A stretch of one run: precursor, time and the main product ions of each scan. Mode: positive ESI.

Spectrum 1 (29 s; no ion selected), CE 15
87.044 20% / 89.060 100% / 105.070 27% / 106.065 19% / 117.091 10% / 133.086 78% / 177.112 45% / 186.058 17% / 196.144 25% / 221.138 17% / 227.201 14% / 283.263 33% / 309.279 15% / 311.295 29% / 332.331 10% / 337.105 44% / 365.135 62% / 366.140 15% / 413.266 11% / 679.510 21% / 701.496 16% / 927.661 17%

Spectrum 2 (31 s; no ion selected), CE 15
87.044 29% / 89.060 100% / 105.070 28% / 106.065 19% / 117.091 12% / 131.070 10% / 133.086 100% / 177.112 41% / 186.059 18% / 196.145 19% / 221.138 16% / 227.200 19% / 265.165 10% / 283.263 31% / 309.279 15% / 311.295 26% / 337.105 42% / 365.136 60% / 366.139 15% / 679.509 18% / 701.494 20% / 927.661 18%

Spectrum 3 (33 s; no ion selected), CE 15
70.065 6% / 84.081 4% / 88.076 9% / 89.060 4% / 97.076 8% / 112.100 7% / 128.095 5% / 131.118 37% / 133.086 4% / 152.038 10% / 192.056 4% / 239.106 100% / 240.109 9% / 241.103 5% / 261.088 91% / 262.091 8% / 263.085 4% / 283.070 9% / 499.186 5%

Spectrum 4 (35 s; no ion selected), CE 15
80.948 4% / 131.118 17% / 157.133 5% / 191.040 4% / 239.106 54% / 240.109 5% / 261.088 86% / 262.091 7% / 283.070 100% / 284.073 9% / 285.067 4% / 299.044 18% / 543.150 5%

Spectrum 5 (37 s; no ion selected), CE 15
239.106 8% / 261.088 15% / 283.070 100% / 284.073 9% / 285.067 4% / 299.044 11% / 543.150 6%

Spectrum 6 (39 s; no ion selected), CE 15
89.060 4% / 104.107 9% / 131.118 13% / 133.086 5% / 221.018 7% / 239.106 32% / 261.088 30% / 280.091 6% / 283.070 100% / 284.073 9% / 285.067 5% / 299.044 13% / 365.136 6% / 510.280 6% / 543.151 5%

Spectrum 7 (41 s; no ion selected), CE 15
89.060 21% / 104.107 14% / 131.118 22% / 133.086 21% / 177.089 82% / 177.112 11% / 193.120 15% / 207.099 11% / 221.019 11% / 239.106 52% / 261.088 36% / 280.092 11% / 283.070 75% / 299.044 15% / 337.105 16% / 365.136 28% / 413.212 100% / 414.215 18% / 443.222 29% / 488.299 18% / 510.280 19% / 882.569 10%

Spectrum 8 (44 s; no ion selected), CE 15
89.060 91% / 104.107 31% / 119.086 31% / 131.118 46% / 133.086 79% / 177.089 98% / 177.112 40% / 207.099 62% / 239.106 100% / 261.088 57% / 283.070 78% / 283.151 47% / 283.263 30% / 299.044 29% / 337.105 55% / 339.269 29% / 365.136 85% / 414.300 44% / 472.304 89% / 494.285 71% / 701.492 29% / 727.382 34%

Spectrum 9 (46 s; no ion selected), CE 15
89.060 37% / 119.086 51% / 131.118 12% / 133.086 33% / 177.089 11% / 177.112 16% / 239.106 23% / 270.243 20% / 283.263 11% / 311.294 11% / 337.105 19% / 365.136 31% / 437.194 65% / 438.196 16% / 453.168 50% / 454.170 12% / 459.246 100% / 460.250 23% / 475.221 42% / 476.224 11% / 701.492 11% / 713.422 11%

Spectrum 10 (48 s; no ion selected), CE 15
87.044 18% / 89.060 78% / 105.070 23% / 119.086 18% / 131.118 22% / 133.086 74% / 177.112 33% / 196.144 19% / 239.106 48% / 240.232 20% / 261.088 19% / 270.243 28% / 283.263 25% / 288.290 28% / 311.294 18% / 337.105 40% / 365.136 64% / 437.193 23% / 459.247 100% / 460.250 27% / 475.220 49% / 701.493 21%

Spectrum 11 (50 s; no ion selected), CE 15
87.044 13% / 88.076 13% / 89.060 49% / 105.070 13% / 106.065 12% / 106.086 13% / 117.091 10% / 131.118 12% / 133.086 47% / 177.112 24% / 186.059 9% / 196.145 13% / 239.106 24% / 283.263 16% / 288.290 100% / 289.293 21% / 311.294 14% / 337.104 25% / 365.136 43% / 413.267 9% / 701.492 12% / 927.661 12%

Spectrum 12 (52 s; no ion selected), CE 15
87.044 8% / 88.076 8% / 89.060 44% / 105.070 9% / 133.086 39% / 177.112 22% / 186.058 8% / 196.145 10% / 221.138 9% / 239.106 15% / 244.263 12% / 270.279 9% / 283.263 12% / 288.289 100% / 289.292 17% / 304.299 13% / 311.295 11% / 337.104 20% / 365.135 34% / 701.493 10% / 927.660 9% / 996.600 12%

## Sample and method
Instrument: Waters SYNAPT G2-S
